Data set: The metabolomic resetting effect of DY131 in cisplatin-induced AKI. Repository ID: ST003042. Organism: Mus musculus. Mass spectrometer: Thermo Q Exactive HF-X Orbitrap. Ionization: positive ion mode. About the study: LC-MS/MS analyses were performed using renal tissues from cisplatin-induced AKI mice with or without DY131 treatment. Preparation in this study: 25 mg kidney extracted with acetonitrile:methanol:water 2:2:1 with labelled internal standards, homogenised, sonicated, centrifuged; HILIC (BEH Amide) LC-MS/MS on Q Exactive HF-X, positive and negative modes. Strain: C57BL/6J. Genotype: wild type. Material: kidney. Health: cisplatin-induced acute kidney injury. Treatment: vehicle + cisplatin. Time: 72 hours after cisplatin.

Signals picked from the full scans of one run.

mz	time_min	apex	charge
344.2	9.90	2.5e4	-
260.2	9.90	1.0e4	-
240.1	9.90	7.8e3	-
96.0	9.91	1.3e5	-
106.1	9.91	8.0e4	-
81.0	9.91	1.0e4	-
181.0	9.93	3.5e5	-
288.3	9.93	2.8e5	1
74.1	9.93	5.3e4	-
198.0	9.93	3.6e4	-
199.2	9.93	3.3e4	-
220.9	9.93	2.9e4	-
281.1	9.93	1.9e4	-
244.2	9.93	1.8e4	-
253.2	9.93	1.7e4	-
131.1	9.93	1.5e4	-
235.2	9.93	1.0e4	-
276.2	9.93	9.6e3	-
307.2	9.93	8.9e3	-
298.9	9.93	8.5e3	-
83.1	9.94	3.1e5	-
209.2	9.94	1.3e5	1
237.2	9.94	1.1e5	-
142.9	9.94	6.0e4	-
250.2	9.94	1.9e4	-
230.2	9.94	1.4e4	-
220.1	9.94	1.2e4	-
279.1	9.94	9.5e3	-
234.2	9.94	6.7e3	-
194.2	9.96	1.9e5	-
212.2	9.96	7.7e4	1
238.2	9.96	4.0e4	-
233.9	9.96	2.4e4	-
221.1	9.96	2.1e4	-
229.1	9.96	1.0e4	-
264.2	9.96	9.5e3	-
255.2	9.96	6.8e3	-
298.2	9.96	5.9e3	-
303.1	9.96	5.6e3	-
281.0	9.98	4.9e4	1
80.0	9.98	3.3e4	-
104.1	9.99	1.6e5	-
153.1	9.99	6.6e4	-
197.2	9.99	1.8e4	-
241.2	9.99	1.1e4	-
270.2	9.99	1.0e4	-
304.1	9.99	7.2e3	-
83.1	10.01	3.2e5	-
186.1	10.01	1.3e4	-
366.9	10.01	6.5e3	-
187.1	10.02	3.5e4	-
121.1	10.02	1.8e4	-
280.2	10.02	1.3e4	-
233.2	10.02	1.1e4	-
219.2	10.02	1.0e4	-
433.3	10.02	9.1e3	-
97.1	10.04	2.0e5	-
211.1	10.04	2.6e4	-
80.0	10.06	3.1e4	-
235.9	10.06	1.9e4	-
457.2	10.06	8.3e3	-
664.5	10.06	7.2e3	-
153.1	10.07	6.2e4	-
191.2	10.07	5.1e4	1
256.3	10.11	2.3e5	1
199.2	10.11	3.3e4	-
103.1	10.11	1.3e4	-
329.2	10.11	1.1e4	-
177.1	10.12	5.7e4	-
235.2	10.12	7.8e3	-
297.2	10.12	4.9e3	-
252.2	10.14	5.4e4	-
346.1	10.14	1.1e4	-
294.2	10.14	1.0e4	-
402.1	10.14	7.9e3	-
134.1	10.15	2.2e4	-
234.2	10.15	5.2e3	-
197.2	10.19	1.9e4	-
302.1	10.19	1.2e4	-
261.1	10.19	8.9e3	-
240.1	10.19	5.9e3	-
153.1	10.20	6.0e4	-
265.1	10.20	3.2e4	-
386.1	10.20	2.7e4	-
315.1	10.20	1.3e4	-
287.1	10.20	8.2e3	-
346.9	10.20	7.5e3	-
230.2	10.20	5.9e3	-
199.2	10.22	3.2e4	-
243.1	10.22	1.7e4	-
223.1	10.22	9.3e3	-
80.0	10.24	3.3e4	-
330.1	10.24	9.3e3	-
238.2	10.25	2.4e4	-
332.1	10.25	5.0e3	-
324.1	10.29	9.9e3	-
183.1	10.29	7.7e3	-
201.1	10.29	6.0e3	-
235.2	10.29	5.9e3	-
173.1	10.30	1.7e4	-
298.2	10.30	4.5e3	-
200.1	10.34	2.1e4	-
282.2	10.34	6.5e3	-
303.1	10.34	3.6e3	-
140.1	10.35	5.3e4	-
252.2	10.35	4.8e4	1
243.1	10.35	1.8e4	-
211.2	10.35	1.5e4	-
334.1	10.35	7.8e3	-
272.1	10.35	4.2e3	-
187.1	10.37	3.9e4	-
196.2	10.39	1.1e4	-
686.2	10.39	3.9e3	-
212.2	10.40	3.6e4	-
433.3	10.42	4.6e3	-
205.2	10.45	7.0e3	-
269.1	10.45	6.5e3	-
329.2	10.45	6.4e3	-
74.1	10.47	2.6e4	-
496.3	10.47	9.5e3	-
336.2	10.47	4.3e3	-
83.1	10.49	1.8e5	-
199.2	10.49	3.2e4	-
177.1	10.49	3.0e4	-
166.1	10.49	2.2e4	-
82.1	10.49	5.0e3	-
432.2	10.49	4.5e3	-
173.1	10.52	1.3e4	-
104.1	10.54	1.7e5	-
224.1	10.54	1.3e4	-
211.1	10.54	1.1e4	-
282.2	10.54	8.0e3	-
298.2	10.54	4.7e3	-
392.2	10.54	4.1e3	-
208.2	10.55	1.7e5	-
140.1	10.55	6.9e4	-
153.1	10.55	5.3e4	-
212.2	10.55	4.6e4	-
199.2	10.55	3.0e4	-
166.1	10.55	2.2e4	-
182.1	10.55	2.0e4	-
161.1	10.55	1.1e4	-
898.8	10.57	6.3e3	-
420.3	10.59	5.9e3	-
234.2	10.60	5.1e3	-
74.1	10.62	1.8e4	-
346.9	10.62	1.0e4	-
103.1	10.64	1.0e4	-
241.1	10.64	5.7e3	-
806.6	10.67	1.9e5	-
792.6	10.67	1.8e5	-
758.6	10.67	1.6e5	1
782.6	10.67	1.4e5	-
808.6	10.67	6.5e4	-
832.6	10.67	2.3e4	-
811.6	10.67	1.9e4	-
900.8	10.67	1.0e4	-
211.1	10.67	1.0e4	-
877.8	10.67	5.3e3	-
363.0	10.67	4.5e3	-
229.1	10.69	6.4e3	-
212.2	10.70	7.3e4	-
874.8	10.70	5.4e3	-
247.1	10.72	1.5e4	-
201.1	10.72	4.7e3	-
187.1	10.74	4.1e4	-
199.2	10.74	3.7e4	-
902.8	10.74	2.9e4	1
186.1	10.74	9.0e3	-
907.8	10.74	6.7e3	-
901.8	10.74	6.3e3	-
686.2	10.74	5.0e3	-
223.0	10.74	4.9e3	-
236.1	10.75	2.9e4	-
252.2	10.75	2.2e4	-
433.3	10.75	8.3e3	-
208.2	10.77	1.7e5	-
140.1	10.77	8.9e4	-
170.1	10.77	3.7e4	-
876.8	10.77	1.2e4	-
212.2	10.79	8.2e4	-
198.1	10.79	8.2e3	-
923.7	10.79	6.8e3	-
298.1	10.79	4.9e3	-
247.1	10.80	1.7e4	-
97.1	10.82	8.2e4	-
265.1	10.82	2.1e4	-
82.1	10.82	5.1e3	-
104.1	10.85	2.3e5	-
758.2	10.85	5.5e3	-
253.2	10.87	6.9e3	-
199.2	10.89	3.6e4	-
236.1	10.89	3.2e4	-
265.1	10.89	2.1e4	-
224.1	10.89	1.3e4	-
233.0	10.89	4.7e3	-
142.1	10.90	3.7e4	-
74.1	10.90	2.6e4	-
402.1	10.90	4.9e3	-
97.1	10.92	8.7e4	-
